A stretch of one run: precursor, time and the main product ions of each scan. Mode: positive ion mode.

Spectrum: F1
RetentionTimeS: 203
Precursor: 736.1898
moz: [85.0270, 97.0280, 109.0280, 127.0379, 145.0492, 213.0546, 214.0574, 332.0907, 333.0980, 358.0707, 392.0581, 393.0616, 394.0555, 410.0682, 411.0694, 520.1220, 536.0985, 554.1035, 622.0275]
y: [2, 4, 2, 4, 6, 16, 2, 19, 7, 10, 100, 26, 6, 11, 2, 3, 2, 4, 6]

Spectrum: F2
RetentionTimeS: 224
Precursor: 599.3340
moz: [120.0985, 124.0765, 130.0646, 131.0676, 132.0817, 171.1225, 177.0613, 180.1039, 191.0842, 200.1416, 300.1719, 301.1734, 320.1144, 340.1850, 355.1606, 365.0637, 396.2042, 427.2321, 500.7334, 515.1841, 597.2670, 597.3274]
y: [3, 3, 100, 7, 5, 3, 3, 4, 4, 3, 15, 12, 3, 3, 3, 3, 3, 3, 3, 4, 3, 4]

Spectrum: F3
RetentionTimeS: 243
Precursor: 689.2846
moz: [98.0484, 110.0629, 120.0850, 155.0829, 167.0220, 193.0883, 226.0790, 250.1281, 292.1408, 295.1429, 356.1375, 357.1425, 360.1434, 367.0695, 393.1636, 395.1462, 396.1180, 396.1623, 449.1324, 622.0248, 628.1812, 634.0242]
y: [7, 6, 7, 5, 6, 6, 6, 7, 6, 16, 66, 16, 5, 21, 6, 100, 6, 9, 5, 12, 6, 8]

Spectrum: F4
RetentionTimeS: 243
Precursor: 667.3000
moz: [130.0646, 131.0655, 207.0269, 214.0975, 242.0934, 244.1050, 256.1132, 257.1147, 272.1082, 287.1389, 331.0609, 333.0938, 334.1529, 370.1081, 373.1641, 373.2403, 374.1693, 519.3682, 532.1855, 622.0277, 623.0307, 647.3467]
y: [100, 8, 3, 4, 18, 7, 4, 3, 3, 5, 3, 4, 6, 3, 49, 3, 11, 3, 3, 19, 5, 3]

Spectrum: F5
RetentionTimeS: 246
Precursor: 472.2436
moz: [121.1012, 124.0726, 168.0689, 180.1025, 181.1055, 182.0908, 183.1014, 184.1049, 196.1297, 265.1453, 303.1710, 320.1109, 334.2060, 347.1585, 348.1609, 472.2419]
y: [3, 4, 2, 100, 10, 3, 20, 3, 2, 3, 7, 4, 2, 14, 7, 2]

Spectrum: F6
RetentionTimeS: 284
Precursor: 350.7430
moz: [202.0759, 233.1839, 275.0658, 285.0511, 286.0878, 287.0731, 288.0787, 302.0796, 303.0888, 304.0988, 315.0698, 320.0770, 321.0755, 322.0742, 329.0703, 330.0787, 332.0633, 338.0795, 343.0678, 348.0870, 349.0911, 350.7469]
y: [3, 3, 6, 4, 7, 8, 6, 13, 3, 5, 5, 5, 4, 4, 9, 8, 4, 6, 3, 100, 13, 6]

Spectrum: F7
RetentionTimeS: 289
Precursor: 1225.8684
moz: [337.2502, 338.2544, 343.2643, 355.2633, 356.2660, 373.2732, 374.2768, 375.2789, 391.2833, 392.2836, 409.2958, 817.5831]
y: [8, 3, 3, 85, 22, 100, 27, 4, 16, 2, 2, 3]

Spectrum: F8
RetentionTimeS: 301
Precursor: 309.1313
moz: [91.0533, 105.0664, 109.1025, 131.0032, 131.9750, 133.0998, 140.0722, 144.9312, 149.0126, 158.0617, 190.0247, 204.0281, 216.1152, 217.9370, 219.0895, 228.1432, 229.0432, 231.0554, 235.9581, 261.0845, 307.0899, 309.1323]
y: [7, 6, 6, 11, 6, 6, 6, 7, 7, 8, 6, 6, 6, 7, 6, 7, 11, 6, 6, 6, 6, 100]

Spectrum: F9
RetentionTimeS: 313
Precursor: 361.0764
moz: [105.0349, 231.0803, 287.0686, 302.0803, 304.0963, 312.0642, 328.0636, 329.0637, 330.0748, 348.0868, 349.0895, 350.0945, 361.0745]
y: [2, 2, 3, 5, 12, 2, 6, 4, 4, 100, 13, 3, 10]

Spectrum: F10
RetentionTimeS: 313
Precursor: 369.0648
moz: [286.0908, 287.0711, 302.0786, 304.0954, 305.0999, 344.0341, 348.0870, 349.0907, 350.0933, 352.0747]
y: [3, 4, 4, 4, 3, 3, 100, 19, 4, 6]

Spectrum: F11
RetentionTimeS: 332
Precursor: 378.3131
moz: [95.0593, 100.9886, 107.0876, 109.0792, 115.9598, 130.9977, 149.1305, 198.9898, 226.0502, 240.2768, 287.9625, 303.2770, 305.2947, 306.2970, 307.2960, 325.2723, 332.3053, 333.2985, 334.3227, 334.4130, 349.9552, 378.3134]
y: [11, 4, 4, 6, 4, 3, 3, 3, 4, 4, 4, 6, 100, 23, 5, 3, 42, 7, 13, 4, 5, 41]

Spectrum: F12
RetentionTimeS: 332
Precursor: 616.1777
moz: [140.0645, 181.0676, 185.0669, 228.1301, 364.8162, 369.3826, 374.1587, 377.8544, 429.3082, 430.2313, 443.1172, 498.1497, 547.2908, 555.1702, 556.1728, 557.0887, 557.1614, 558.1636, 559.1782, 602.1829, 614.1743, 616.1755]
y: [1, 1, 1, 1, 1, 1, 1, 1, 1, 1, 1, 2, 1, 2, 2, 1, 46, 12, 4, 1, 6, 100]

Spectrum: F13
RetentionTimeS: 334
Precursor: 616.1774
moz: [498.1488, 543.1440, 555.1680, 557.1638, 558.1689, 559.1616, 614.1821, 616.1763]
y: [5, 1, 1, 42, 16, 2, 6, 100]

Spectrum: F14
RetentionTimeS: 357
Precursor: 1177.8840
moz: [339.2675, 357.2782, 358.2816, 359.2848, 375.2889, 376.2919, 767.5823, 785.5909, 786.5947]
y: [6, 100, 24, 3, 16, 4, 2, 12, 5]

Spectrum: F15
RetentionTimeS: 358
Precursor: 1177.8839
moz: [339.2676, 357.2783, 358.2815, 359.2848, 375.2890, 376.2923, 785.5912, 786.5958]
y: [7, 100, 24, 3, 13, 3, 9, 3]

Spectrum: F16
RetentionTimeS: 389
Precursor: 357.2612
moz: [105.0691, 121.1023, 131.0501, 133.1022, 148.0741, 168.9837, 169.0670, 170.9537, 171.1203, 181.0526, 197.1299, 201.9821, 222.1711, 223.0558, 238.9613, 242.2958, 244.1548, 247.1761, 301.1881, 306.9981, 308.9511, 357.2605]
y: [8, 9, 5, 5, 4, 7, 4, 5, 6, 6, 5, 6, 5, 6, 4, 5, 5, 6, 4, 6, 7, 100]

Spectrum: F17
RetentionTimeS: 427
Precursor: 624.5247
moz: [323.2553, 393.9695, 455.9873, 475.9914, 477.9894, 540.0056, 558.0152, 622.0284]
y: [10, 2, 3, 3, 4, 12, 4, 100]

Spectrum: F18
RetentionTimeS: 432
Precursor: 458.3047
moz: [116.0509, 142.0498, 170.0455, 173.0411, 174.0237, 202.0177, 240.2692, 241.2717, 252.2686, 255.2125, 264.2691, 281.2315, 296.2580, 298.2560, 299.2608, 310.2746, 338.2716, 355.2948, 424.2516, 441.2785, 442.2832, 458.3036]
y: [6, 4, 5, 3, 4, 7, 40, 7, 5, 10, 4, 11, 5, 100, 14, 3, 6, 14, 4, 16, 4, 15]

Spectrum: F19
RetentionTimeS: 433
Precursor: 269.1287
moz: [180.0685, 182.0845, 187.0796, 193.0776, 194.0828, 195.0915, 196.1007, 201.0912, 202.0988, 203.1062, 208.0979, 209.1073, 210.1146, 213.0929, 215.0878, 216.1139, 218.1111, 220.0945, 221.1050, 230.1133, 239.1195, 245.1068]
y: [5, 6, 10, 11, 30, 18, 12, 30, 48, 6, 20, 100, 10, 9, 5, 16, 16, 7, 7, 10, 40, 6]

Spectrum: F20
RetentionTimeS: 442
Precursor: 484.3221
moz: [88.0453, 95.0860, 95.1153, 97.0153, 113.0038, 121.1028, 133.0593, 177.1629, 202.0180, 203.0459, 245.9846, 266.2837, 267.2873, 288.1997, 290.2792, 324.2710, 325.2742, 336.2918, 381.3087, 398.1624, 467.2937, 484.3170]
y: [8, 7, 7, 7, 7, 10, 9, 7, 8, 7, 12, 13, 8, 7, 7, 100, 31, 9, 19, 7, 22, 51]

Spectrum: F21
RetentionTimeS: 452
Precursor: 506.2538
moz: [91.0527, 105.0698, 106.0721, 111.0481, 119.0487, 120.0545, 121.0638, 129.0534, 131.0864, 142.0797, 157.1015, 159.0839, 193.0841, 249.1111, 250.1172, 296.2395, 369.1660, 465.3328]
y: [3, 100, 10, 3, 14, 2, 11, 4, 4, 2, 3, 2, 3, 43, 6, 2, 3, 5]

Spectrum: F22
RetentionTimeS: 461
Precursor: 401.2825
moz: [87.0268, 99.0257, 107.0853, 116.0178, 116.0552, 117.9596, 151.9825, 162.0226, 226.2562, 240.2674, 241.2709, 252.2671, 253.2715, 255.2114, 264.2656, 281.2318, 284.2417, 298.2628, 299.2651, 300.2726, 384.2570, 401.2848]
y: [4, 6, 4, 5, 10, 4, 4, 8, 7, 48, 9, 16, 5, 7, 9, 5, 14, 100, 15, 6, 8, 13]

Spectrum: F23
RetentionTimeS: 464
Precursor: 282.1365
moz: [188.0906, 193.0761, 194.8696, 200.0847, 201.0932, 202.8727, 207.0922, 208.0999, 209.1059, 214.0988, 215.1059, 221.1125, 222.1149, 223.1202, 226.0993, 228.1006, 229.1223, 231.1208, 233.1066, 235.1046, 243.1171, 252.1245]
y: [10, 9, 8, 12, 12, 8, 58, 22, 21, 17, 86, 11, 100, 32, 10, 12, 45, 42, 11, 8, 19, 51]

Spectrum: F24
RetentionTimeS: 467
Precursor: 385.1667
moz: [131.0020, 140.9843, 142.9791, 143.0012, 153.9910, 154.9994, 158.9950, 161.0081, 164.9966, 166.9986, 168.9911, 170.9970, 174.9893, 177.0206, 183.0317, 186.9926, 189.0053, 191.0003, 203.0350, 209.0122, 211.0252, 218.9969]
y: [25, 100, 34, 36, 38, 30, 32, 31, 32, 49, 27, 35, 45, 42, 28, 37, 92, 52, 26, 33, 29, 31]

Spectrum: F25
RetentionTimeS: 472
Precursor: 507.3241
moz: [116.0533, 136.0769, 165.0536, 182.0808, 188.0686, 190.0879, 222.0577, 223.0641, 238.2566, 240.2688, 241.2730, 252.2692, 255.2118, 264.2669, 281.2298, 298.2565, 299.2581, 300.2530, 358.3148, 404.3147, 490.2997, 507.3231]
y: [9, 18, 5, 11, 4, 13, 19, 3, 4, 24, 7, 3, 4, 3, 8, 100, 18, 4, 7, 16, 4, 28]

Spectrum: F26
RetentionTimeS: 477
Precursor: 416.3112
moz: [98.0559, 101.0470, 116.0518, 130.0306, 135.1217, 158.0227, 203.0175, 224.2367, 238.2554, 240.2691, 241.2701, 264.2681, 266.2807, 270.2275, 281.2359, 298.2566, 299.2585, 300.2498, 312.2886, 313.2953, 369.2871, 416.3097]
y: [3, 3, 5, 14, 3, 3, 4, 4, 6, 24, 8, 6, 5, 11, 4, 100, 22, 5, 20, 8, 4, 3]

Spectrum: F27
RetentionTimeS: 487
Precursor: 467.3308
moz: [116.0495, 116.0687, 124.1098, 149.1361, 150.0998, 155.0089, 155.0916, 156.0457, 157.0501, 165.0907, 188.0668, 202.0551, 266.2830, 281.2311, 285.0154, 290.2846, 307.2419, 322.2603, 324.2713, 325.2737, 326.2756, 467.3344]
y: [5, 10, 5, 8, 5, 6, 5, 14, 5, 14, 6, 13, 27, 5, 5, 9, 7, 14, 100, 32, 7, 40]

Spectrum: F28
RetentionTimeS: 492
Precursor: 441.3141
moz: [97.0110, 108.0925, 116.0525, 160.0054, 161.1311, 172.0787, 173.1291, 176.1582, 189.1627, 203.1795, 224.2394, 226.2497, 241.1949, 284.2424, 285.2369, 292.3036, 298.2726, 324.2737, 337.8422, 338.3031, 400.8062, 441.3079]
y: [12, 10, 9, 8, 17, 15, 7, 11, 14, 12, 12, 21, 17, 100, 12, 11, 7, 20, 9, 11, 9, 13]

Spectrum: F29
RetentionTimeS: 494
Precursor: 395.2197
moz: [116.9766, 134.9940, 140.9830, 145.0168, 148.9636, 149.0105, 156.9798, 157.0168, 158.9964, 170.9948, 173.0102, 174.9901, 176.9859, 177.0063, 181.0528, 185.0114, 189.0051, 191.0023, 199.0241, 203.0213, 313.1644, 367.2019]
y: [22, 18, 15, 18, 19, 25, 16, 22, 22, 29, 41, 100, 30, 26, 33, 25, 77, 30, 23, 34, 16, 21]

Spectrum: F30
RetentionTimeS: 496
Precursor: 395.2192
moz: [116.9743, 145.0165, 148.9619, 150.9580, 156.9811, 157.0160, 158.9943, 167.0375, 170.9963, 173.0130, 174.9899, 176.9856, 177.0072, 181.0515, 185.0077, 189.0062, 191.0031, 195.0693, 199.0275, 203.0222, 209.0858, 327.1643]
y: [24, 16, 39, 19, 14, 22, 18, 23, 39, 33, 100, 27, 38, 18, 25, 98, 38, 28, 27, 25, 29, 15]

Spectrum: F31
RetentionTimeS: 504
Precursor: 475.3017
moz: [116.0514, 156.0645, 160.0443, 188.0377, 206.0653, 226.2517, 240.2686, 241.2734, 251.0459, 268.2980, 281.2295, 284.2395, 285.2459, 298.2565, 299.2592, 300.2515, 307.1096, 326.2894, 327.2928, 372.2905, 473.3359, 475.3023]
y: [13, 6, 5, 11, 5, 5, 15, 5, 6, 5, 4, 21, 5, 100, 12, 5, 6, 29, 7, 11, 5, 18]

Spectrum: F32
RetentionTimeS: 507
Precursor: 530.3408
moz: [116.0549, 130.0655, 144.0819, 146.0623, 157.0848, 159.0928, 160.0954, 188.0704, 189.0757, 205.0967, 229.0971, 240.2668, 245.0717, 257.0877, 264.2701, 281.2263, 298.2565, 299.2562, 352.3056, 411.3008, 427.3353, 530.3451]
y: [8, 5, 7, 5, 5, 15, 5, 79, 7, 18, 8, 21, 14, 6, 11, 11, 100, 21, 5, 5, 6, 34]

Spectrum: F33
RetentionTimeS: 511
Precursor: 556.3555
moz: [146.0586, 156.0835, 159.0910, 188.0707, 189.0735, 205.0993, 240.2646, 245.0736, 266.2829, 267.2912, 290.2881, 298.2582, 324.2721, 324.3275, 325.2741, 326.2503, 379.2823, 397.3266, 411.3385, 412.3418, 453.3507, 556.3556]
y: [15, 28, 17, 94, 11, 43, 15, 12, 34, 15, 16, 42, 99, 11, 24, 10, 11, 22, 42, 20, 13, 100]

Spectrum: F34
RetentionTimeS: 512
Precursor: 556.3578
moz: [130.0640, 144.0826, 146.0604, 156.0819, 159.0919, 172.0787, 188.0700, 205.0972, 223.0667, 240.2747, 266.2799, 298.2543, 299.2550, 307.2416, 308.3331, 324.2722, 325.2732, 397.3241, 411.3393, 436.3265, 453.3419, 556.3560]
y: [18, 8, 8, 10, 12, 9, 100, 17, 10, 10, 25, 51, 9, 13, 15, 74, 14, 14, 43, 11, 10, 52]

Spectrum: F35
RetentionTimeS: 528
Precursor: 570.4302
moz: [116.0517, 132.1017, 159.1153, 173.0854, 233.8951, 240.2651, 255.2152, 276.7809, 282.2416, 293.9064, 298.2585, 299.2577, 300.2661, 301.9923, 326.2514, 366.3155, 411.3406, 412.3396, 413.3319, 413.3616, 480.7357, 513.3340]
y: [5, 6, 8, 5, 6, 20, 5, 7, 6, 7, 52, 13, 7, 6, 12, 6, 100, 22, 5, 7, 6, 5]

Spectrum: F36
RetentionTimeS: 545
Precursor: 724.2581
moz: [101.0695, 241.1948, 359.0543, 627.1691, 667.1951, 668.2029, 669.2081, 683.2317, 684.2325, 685.2329, 686.2371, 687.2393]
y: [2, 2, 3, 2, 6, 4, 3, 100, 37, 45, 11, 2]

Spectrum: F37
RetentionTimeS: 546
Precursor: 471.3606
moz: [95.1020, 116.0546, 118.0930, 129.0900, 158.0652, 176.0083, 204.0673, 215.0941, 268.3005, 269.3021, 283.2460, 292.3015, 308.3230, 309.2554, 309.2947, 310.2659, 322.3456, 326.2875, 327.2880, 368.3457, 425.3589, 471.3631]
y: [5, 13, 4, 4, 24, 4, 4, 4, 33, 4, 6, 5, 4, 8, 4, 5, 6, 100, 17, 17, 11, 36]

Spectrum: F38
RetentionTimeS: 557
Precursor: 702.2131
moz: [167.0549, 223.0634, 224.0624, 225.0434, 267.0018, 281.0507, 285.0103, 286.0099, 297.0830, 299.0624, 300.0621, 303.0179, 341.0201, 355.0700, 356.0706, 357.0655, 359.0284, 360.0308, 361.0231, 371.1035, 373.0815, 429.0885]
y: [20, 46, 15, 25, 11, 14, 31, 14, 9, 51, 16, 14, 9, 100, 30, 20, 64, 20, 12, 23, 14, 23]

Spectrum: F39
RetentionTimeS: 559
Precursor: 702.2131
moz: [149.0428, 167.0572, 223.0633, 225.0446, 281.0488, 285.0110, 286.0133, 297.0858, 299.0605, 300.0631, 303.0170, 341.0246, 355.0707, 356.0711, 357.0654, 359.0326, 360.0245, 361.0276, 371.0994, 372.0999, 373.0845, 429.0890]
y: [19, 20, 47, 27, 12, 29, 18, 11, 95, 14, 18, 21, 100, 41, 25, 48, 20, 16, 16, 24, 27, 32]

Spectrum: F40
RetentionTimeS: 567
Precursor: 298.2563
moz: [80.0573, 85.0089, 93.0708, 95.0861, 99.0263, 102.0638, 112.0205, 113.0425, 116.0536, 121.1019, 123.1166, 198.0663, 204.8699, 207.0912, 238.0980, 252.2688, 253.2702, 264.2669, 267.9094, 281.2265, 296.2421, 298.2563]
y: [5, 5, 10, 6, 20, 5, 9, 5, 39, 10, 5, 6, 8, 5, 5, 27, 8, 22, 7, 9, 100, 70]

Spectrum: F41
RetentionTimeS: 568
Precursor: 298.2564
moz: [79.0557, 86.0921, 89.0346, 96.1102, 109.1039, 116.0527, 116.1168, 117.9604, 122.0938, 130.0605, 159.9588, 160.0584, 182.8935, 186.9887, 201.1098, 212.9564, 225.1116, 238.2512, 264.9024, 279.1313, 296.2401, 298.2556]
y: [10, 7, 7, 8, 7, 24, 9, 9, 6, 8, 6, 6, 7, 7, 6, 6, 6, 10, 6, 6, 100, 28]

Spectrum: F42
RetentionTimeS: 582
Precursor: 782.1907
moz: [175.0370, 223.0642, 225.0586, 269.9943, 285.0124, 299.0638, 300.0717, 301.0546, 303.0352, 304.0620, 308.2658, 355.0760, 356.0703, 357.0701, 358.0723, 359.0256, 361.0293, 374.1030, 418.0279, 448.1229, 616.1955, 782.1893]
y: [6, 10, 13, 8, 6, 11, 11, 8, 6, 10, 6, 13, 8, 20, 11, 11, 12, 8, 7, 8, 7, 100]

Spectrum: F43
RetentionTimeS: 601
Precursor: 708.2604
moz: [299.0270, 319.0319, 333.0329, 333.0642, 417.1208, 433.1202, 611.1802, 651.2037, 652.2147, 653.1940, 667.2378, 667.3331, 667.7349, 668.2380, 668.7341, 669.2349, 670.2357, 671.2134, 685.2458, 686.2542, 687.2513, 708.2668]
y: [2, 3, 2, 3, 3, 5, 6, 11, 3, 4, 100, 2, 4, 43, 4, 56, 19, 7, 9, 3, 6, 4]

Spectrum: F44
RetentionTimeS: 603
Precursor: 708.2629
moz: [158.9634, 163.9124, 209.1627, 284.8185, 304.2547, 315.0554, 433.1183, 434.9892, 579.5244, 605.2500, 651.2014, 652.2401, 653.2138, 667.2363, 667.7332, 668.2400, 669.2327, 670.2297, 671.1981, 685.2483, 686.2509, 708.2570]
y: [3, 4, 4, 4, 4, 4, 13, 4, 4, 4, 9, 5, 6, 100, 4, 40, 68, 14, 11, 20, 5, 9]

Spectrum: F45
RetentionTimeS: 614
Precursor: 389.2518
moz: [123.0900, 184.8957, 198.0375, 199.9910, 225.0433, 387.2400, 387.2767, 389.2520]
y: [6, 5, 5, 5, 8, 25, 21, 100]

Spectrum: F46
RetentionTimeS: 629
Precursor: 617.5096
moz: [107.9776, 175.0373, 176.0641, 184.8844, 184.9664, 185.9491, 269.9600, 292.9254, 321.2390, 323.2531, 324.2563, 325.2691, 371.9678, 393.9653, 394.9712, 477.9904, 490.2758, 540.0260, 558.0087, 560.4917, 561.5085, 617.5126]
y: [7, 10, 8, 6, 7, 6, 6, 6, 10, 10, 9, 6, 7, 7, 8, 12, 7, 22, 15, 21, 17, 100]

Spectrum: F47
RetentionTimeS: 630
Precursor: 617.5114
moz: [115.0633, 167.9989, 184.8979, 192.1330, 196.8692, 204.9724, 205.1162, 245.9290, 277.9864, 321.2379, 322.2421, 328.0728, 333.0241, 333.2445, 475.9940, 489.0379, 539.9929, 558.8158, 560.4975, 602.0240, 614.5016, 617.5114]
y: [9, 11, 10, 11, 12, 10, 10, 9, 9, 35, 27, 10, 11, 9, 19, 11, 18, 10, 22, 11, 10, 100]

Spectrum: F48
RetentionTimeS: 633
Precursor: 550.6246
moz: [112.0394, 160.0316, 166.0439, 176.0641, 200.0913, 223.0675, 225.0441, 252.2872, 284.1562, 284.8125, 298.3547, 299.0695, 308.8789, 312.9980, 324.9987, 337.9575, 342.8031, 550.6270]
y: [3, 3, 3, 4, 3, 5, 3, 3, 3, 3, 3, 3, 3, 3, 3, 3, 3, 100]

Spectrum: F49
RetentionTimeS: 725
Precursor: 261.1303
moz: [124.0884, 129.0720, 134.0742, 145.0907, 146.0663, 147.1043, 158.9946, 161.0963, 162.0890, 173.0628, 175.9974, 178.0978, 179.1077, 183.1041, 189.0882, 191.0791, 203.1293, 217.1533, 220.1678, 224.1187, 243.0543, 261.1311]
y: [15, 7, 7, 7, 6, 6, 6, 8, 5, 8, 6, 7, 7, 7, 7, 5, 10, 5, 5, 5, 9, 100]

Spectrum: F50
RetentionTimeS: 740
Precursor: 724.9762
moz: [561.9971, 582.0193, 599.9204, 602.0259, 619.9487, 637.9457, 663.9465, 665.9456, 681.9592, 682.9649, 683.9575, 685.9499, 701.9609, 702.9615, 703.9584, 704.9596, 711.9588, 712.9696, 713.9604, 724.9739]
y: [2, 9, 2, 8, 2, 5, 5, 3, 12, 3, 20, 8, 100, 14, 38, 4, 17, 2, 7, 5]

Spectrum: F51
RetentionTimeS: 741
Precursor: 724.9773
moz: [136.0770, 582.0167, 602.0253, 619.9298, 622.0370, 637.9429, 661.9475, 663.9539, 677.9539, 681.9498, 682.9525, 683.9543, 684.9586, 685.9471, 701.9612, 702.9691, 703.9633, 704.9641, 711.9578, 712.9597, 713.9611, 724.9764]
y: [2, 10, 7, 3, 3, 6, 3, 6, 3, 13, 4, 22, 4, 5, 100, 18, 42, 6, 16, 3, 4, 6]

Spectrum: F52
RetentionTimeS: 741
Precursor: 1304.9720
moz: [622.0375, 681.9531, 683.9513, 684.9613, 685.9487, 701.9601, 702.9625, 703.9625, 704.9670, 711.9592, 713.9685, 1225.6554, 1304.9631]
y: [2, 3, 18, 2, 7, 100, 11, 40, 4, 10, 5, 2, 14]

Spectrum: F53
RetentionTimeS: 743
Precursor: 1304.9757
moz: [602.0196, 637.9377, 681.9566, 683.9539, 684.9612, 685.9476, 701.9604, 702.9669, 703.9616, 704.9584, 711.9561, 712.9558, 713.9502, 1304.9733]
y: [2, 2, 2, 20, 4, 6, 100, 17, 40, 6, 10, 3, 4, 19]

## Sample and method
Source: Mus musculus
Acquired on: impact
Extract: methanol-water (1:1)
Health: healthy
Method: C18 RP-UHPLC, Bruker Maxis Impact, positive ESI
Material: caecum tissue
Title: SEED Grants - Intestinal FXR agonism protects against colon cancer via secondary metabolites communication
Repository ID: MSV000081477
